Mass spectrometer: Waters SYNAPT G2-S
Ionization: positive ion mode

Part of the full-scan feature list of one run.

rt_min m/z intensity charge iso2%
11.10 656.791 4.7e2 - -
11.10 558.097 2.6e2 - -
11.10 181.110 2.5e2 - -
11.18 233.076 6.4e2 - -
11.18 249.048 4.3e2 - -
11.18 808.749 3.0e2 - -
11.18 141.067 2.3e2 - -
11.18 153.069 2.3e2 - -
11.24 611.420 1.4e3 - -
11.24 257.136 1.1e3 - -
11.24 130.065 5.4e2 - -
11.24 151.124 4.4e2 - -
11.24 494.810 3.9e2 - -
11.24 461.141 3.5e2 - -
11.24 672.771 3.2e2 - -
11.24 301.140 3.2e2 - -
11.24 632.785 2.9e2 - -
11.24 173.108 2.2e2 - -
11.24 343.173 2.1e2 - -
11.24 444.244 2.1e2 - -
11.24 668.821 1.6e2 - -
11.32 702.410 4.0e3 - -
11.32 139.123 5.6e2 - -
11.32 148.112 5.3e2 - -
11.32 350.084 3.7e2 - -
11.32 400.216 3.6e2 - -
11.32 480.833 3.1e2 - -
11.32 289.153 2.7e2 - -
11.32 245.114 2.7e2 - -
11.32 609.256 2.6e2 - -
11.32 214.112 2.2e2 - -
11.32 241.176 2.1e2 - -
11.37 201.073 1.1e3 - -
11.37 402.357 4.3e2 - -
11.37 834.743 4.3e2 - -
11.37 151.087 4.3e2 - -
11.37 174.081 3.3e2 - -
11.37 691.488 3.1e2 - -
11.37 572.833 2.9e2 - -
11.37 766.747 2.6e2 - -
11.37 267.096 2.4e2 - -
11.37 202.134 2.2e2 - -
11.37 536.792 2.2e2 - -
11.37 232.168 1.8e2 - -
11.45 279.093 1.6e3 - -
11.45 153.103 6.1e2 - -
11.45 449.201 4.0e2 - -
11.45 221.163 3.5e2 - -
11.45 832.681 3.2e2 - -
11.45 681.270 3.0e2 - -
11.45 190.109 2.7e2 - -
11.45 164.144 2.5e2 - -
11.45 441.107 2.1e2 - -
11.51 109.076 8.5e2 - -
11.51 157.084 4.0e2 - -
11.51 414.269 3.4e2 - -
11.51 426.823 2.6e2 - -
11.51 100.076 2.6e2 - -
11.51 672.762 2.5e2 - -
11.51 824.718 2.4e2 - -
11.51 498.903 2.0e2 - -
11.57 357.146 1.3e3 - -
11.57 640.944 1.1e3 - -
11.57 389.093 6.1e2 - -
11.57 271.156 3.7e2 - -
11.57 245.137 3.0e2 - -
11.57 143.960 2.3e2 - -
11.57 281.077 2.0e2 - -
11.57 149.072 1.9e2 - -
11.64 485.301 6.0e2 - -
11.64 149.108 5.0e2 - -
11.64 396.873 4.3e2 - -
11.64 371.128 3.5e2 - -
11.64 259.094 3.4e2 - -
11.64 338.283 3.1e2 - -
11.64 195.124 3.0e2 - -
11.64 199.096 2.8e2 - -
11.64 121.041 2.7e2 - -
11.64 274.098 2.4e2 - -
11.64 191.094 2.2e2 - -
11.70 150.103 8.8e2 - -
11.70 373.120 8.3e2 - -
11.70 250.868 4.4e2 - -
11.70 166.109 4.0e2 - -
11.70 355.281 3.5e2 - -
11.70 175.097 2.8e2 - -
11.70 329.192 2.5e2 - -
11.70 168.138 2.3e2 - -
11.78 779.146 9.7e2 - -
11.78 845.704 6.3e2 - -
11.78 176.118 6.1e2 - -
11.78 388.041 4.1e2 - -
11.78 630.780 3.4e2 - -
11.78 118.066 3.4e2 - -
11.78 286.953 3.2e2 - -
11.84 669.464 7.7e2 - -
11.84 227.125 4.0e2 - -
11.84 759.220 3.9e2 - -
11.84 174.083 3.9e2 - -
11.84 155.119 2.1e2 - -
